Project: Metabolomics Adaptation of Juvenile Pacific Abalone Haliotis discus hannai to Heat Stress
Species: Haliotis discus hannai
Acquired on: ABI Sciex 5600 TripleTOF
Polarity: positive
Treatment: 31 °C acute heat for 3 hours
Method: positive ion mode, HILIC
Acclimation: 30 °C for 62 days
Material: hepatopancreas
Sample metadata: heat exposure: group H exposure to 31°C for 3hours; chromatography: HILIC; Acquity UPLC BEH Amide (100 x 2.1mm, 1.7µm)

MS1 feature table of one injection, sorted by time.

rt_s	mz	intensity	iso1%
301	454.694	4.0e3	-
301	638.696	4.0e3	-
301	595.677	2.9e3	-
301	727.631	2.9e3	59
301	552.653	2.4e3	-
301	896.543	2.3e3	57
301	640.695	2.1e3	-
301	665.631	2.1e3	-
301	508.660	1.9e3	-
301	298.811	2.7e3	-
302	310.151	4.6e3	-
302	267.109	4.0e3	-
302	367.197	2.2e3	-
303	253.644	3.2e3	-
304	81.044	1.6e4	-
304	183.051	1.1e4	-
304	229.076	7.0e3	-
304	168.004	5.2e3	-
304	182.116	4.1e3	-
304	172.096	3.3e3	-
304	323.206	2.7e3	-
304	804.275	2.6e3	56
304	318.212	2.1e3	-
304	458.269	1.3e4	-
304	283.103	8.7e3	14
304	523.286	5.6e3	-
304	396.187	3.9e3	26
304	206.119	3.7e3	-
304	240.052	2.3e3	-
304	670.294	2.0e3	39
305	161.091	1.1e4	-
305	138.054	1.1e4	9
305	277.174	9.5e3	-
305	447.134	7.2e3	22
305	356.082	7.0e3	24
305	501.325	4.4e3	33
305	269.124	4.3e3	19
305	539.281	4.3e3	-
305	607.245	3.9e3	25
305	493.251	3.8e3	-
305	376.169	2.2e3	-
305	289.174	2.1e3	-
305	425.213	1.8e3	-
305	525.264	1.7e3	-
305	488.125	1.7e3	-
306	148.095	2.1e4	-
306	116.070	1.8e4	7
306	200.047	1.3e4	11
306	559.342	5.0e3	35
306	353.083	3.6e3	-
306	184.131	3.0e3	-
306	294.083	2.3e3	-
306	374.092	2.1e3	-
306	258.035	1.7e3	-
306	258.179	1.3e4	-
306	256.080	1.1e4	-
306	471.315	3.1e3	33
306	487.307	2.2e3	-
306	255.071	1.8e3	-
307	430.153	3.4e3	36
307	322.077	3.1e3	-
307	406.216	1.9e3	-
307	226.142	1.8e3	-
307	370.230	1.7e3	-
308	268.050	2.0e4	-
308	160.095	8.3e3	-
308	426.198	7.8e3	-
308	186.104	5.6e3	-
309	257.148	1.3e4	-
309	364.095	9.9e3	-
309	313.114	9.2e3	-
309	305.144	2.5e3	-
309	191.102	2.2e3	-
309	235.430	1.3e4	-
309	205.085	1.1e4	-
309	222.133	9.5e3	-
309	281.050	7.6e3	-
309	215.031	3.5e3	-
309	211.142	3.2e3	-
309	611.183	2.8e3	-
309	201.158	2.7e3	-
309	612.179	2.6e3	-
309	519.269	2.0e3	-
309	393.245	2.0e3	-
310	472.290	1.7e4	-
310	492.250	1.5e4	-
310	204.122	1.3e4	-
310	339.124	1.3e4	-
310	252.143	9.8e3	-
310	382.170	9.3e3	-
310	336.101	8.4e3	-
310	216.177	6.6e3	-
310	364.252	6.3e3	-
310	380.248	5.0e3	-
310	150.112	4.8e3	-
310	498.397	4.7e3	-
310	105.069	3.2e3	-
310	153.125	2.7e3	-
310	391.181	2.3e3	-
310	327.007	2.2e3	-
